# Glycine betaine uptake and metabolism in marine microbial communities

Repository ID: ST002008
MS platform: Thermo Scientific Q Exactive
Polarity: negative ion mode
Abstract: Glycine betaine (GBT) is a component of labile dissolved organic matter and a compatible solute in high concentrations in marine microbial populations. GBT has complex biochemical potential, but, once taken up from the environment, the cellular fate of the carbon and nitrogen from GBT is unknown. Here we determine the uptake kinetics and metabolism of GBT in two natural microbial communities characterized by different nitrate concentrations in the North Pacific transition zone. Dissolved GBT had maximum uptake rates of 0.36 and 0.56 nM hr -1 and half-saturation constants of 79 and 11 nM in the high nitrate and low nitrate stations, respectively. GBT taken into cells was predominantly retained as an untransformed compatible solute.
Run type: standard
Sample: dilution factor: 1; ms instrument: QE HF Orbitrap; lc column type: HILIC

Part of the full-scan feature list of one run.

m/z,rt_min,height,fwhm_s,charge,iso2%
280.9057,16.29,8.9e4,6,-,-
135.0554,16.31,1.1e5,12,-,-
198.9555,16.31,9.3e4,9,-,-
60.8695,16.34,7.6e5,8,-,-
61.1146,16.34,7.5e5,43,-,-
227.8520,16.34,2.4e5,28,-,-
165.0774,16.36,9.4e4,26,-,-
112.9981,16.39,1.4e5,39,-,-
304.9208,16.39,9.4e4,13,-,-
76.9688,16.42,1.7e5,8,-,-
88.0028,16.44,1.4e5,8,-,-
85.0284,16.44,1.1e5,8,-,-
60.8695,16.45,6.0e5,11,-,-
61.0269,16.45,3.7e5,9,-,-
108.0192,16.47,3.3e5,15,-,-
339.9043,16.47,2.3e5,25,-,-
122.9665,16.47,8.1e4,5,-,-
222.9145,16.48,1.2e5,13,-,-
248.9222,16.48,1.0e5,7,-,-
213.0728,16.50,1.6e5,44,-,-
136.0506,16.51,8.8e5,4,-,-
82.0286,16.51,7.6e5,4,-,-
110.0348,16.51,4.4e5,9,-,-
99.0188,16.51,3.5e5,14,-,-
172.0621,16.51,2.8e5,12,-,-
161.0460,16.51,2.2e5,12,-,-
123.9010,16.51,1.9e5,20,-,-
166.0615,16.51,1.4e5,11,-,-
96.0556,16.51,1.3e5,14,-,-
84.0079,16.55,2.1e5,69,-,-
131.0353,16.56,8.5e5,6,-,-
121.0509,16.56,7.2e5,8,-,-
118.0399,16.56,6.0e5,4,-,-
171.0669,16.56,5.9e5,7,-,-
134.0350,16.56,5.8e5,7,-,-
105.0447,16.56,5.6e5,7,-,-
130.0400,16.56,5.5e5,5,-,-
144.0558,16.56,2.2e5,7,-,-
185.0825,16.56,2.0e5,9,-,-
115.0389,16.56,1.8e5,11,-,-
184.0622,16.56,1.6e5,9,-,-
156.0559,16.56,1.5e5,9,-,-
174.0667,16.56,1.5e5,9,-,-
193.0724,16.56,1.0e5,9,-,-
146.0350,16.58,1.7e5,8,-,-
60.8695,16.59,6.6e5,18,-,-
265.9104,16.59,1.4e5,12,-,-
165.0186,16.59,1.4e5,80,-,-
133.9841,16.61,1.1e5,8,-,-
60.9565,16.62,2.9e5,12,-,-
61.0368,16.62,1.6e5,7,-,-
80.0105,16.62,1.5e5,17,-,-
134.9809,16.64,1.3e5,29,-,-
90.0086,16.66,4.2e5,20,-,-
190.9744,16.66,1.8e5,35,-,-
156.9423,16.66,1.7e5,19,-,-
188.9538,16.67,1.2e5,11,-,-
157.0115,16.67,1.1e5,11,-,-
105.9348,16.69,1.2e5,22,-,-
228.9318,16.69,7.3e4,9,-,-
256.9465,16.70,1.5e5,9,-,-
101.0233,16.70,1.4e5,36,-,-
206.9521,16.73,1.2e5,5,-,-
166.0536,16.75,1.2e5,30,-,-
76.9688,16.77,1.5e5,34,-,-
129.0911,16.78,1.4e5,34,-,-
80.0105,16.78,1.4e5,10,-,-
134.0714,16.80,2.2e5,9,-,-
248.9223,16.80,1.5e5,11,-,-
138.0187,16.80,1.3e5,8,-,-
101.0344,16.80,1.1e5,8,-,-
163.0617,16.81,8.9e5,7,-,-
92.0242,16.81,8.7e5,8,-,-
131.0353,16.81,7.8e5,7,-,-
82.0286,16.81,7.5e5,7,-,-
134.0350,16.81,7.2e5,6,-,-
121.0509,16.81,6.5e5,7,-,-
95.0239,16.81,6.4e5,8,-,-
82.0398,16.81,6.4e5,8,-,-
150.0664,16.81,6.2e5,7,-,-
105.0447,16.81,5.8e5,7,-,-
110.0348,16.81,5.7e5,9,-,-
81.0446,16.81,5.6e5,8,-,-
157.0512,16.81,5.5e5,7,-,-
118.0400,16.81,5.2e5,6,-,-
171.0669,16.81,5.1e5,7,-,-
159.0668,16.81,4.4e5,9,-,-
111.0553,16.81,4.4e5,9,-,-
186.0780,16.81,3.7e5,8,-,-
162.0665,16.81,3.3e5,10,-,-
161.0460,16.81,2.7e5,9,-,-
173.0826,16.81,2.2e5,8,-,-
190.0731,16.81,2.1e5,5,-,-
198.0781,16.81,2.1e5,10,-,-
227.8528,16.81,2.1e5,13,-,-
133.0397,16.81,1.6e5,6,-,-
96.0556,16.81,1.6e5,9,-,-
61.0113,16.81,1.4e5,8,-,-
88.0028,16.81,1.3e5,22,-,-
107.0240,16.83,7.4e5,6,-,-
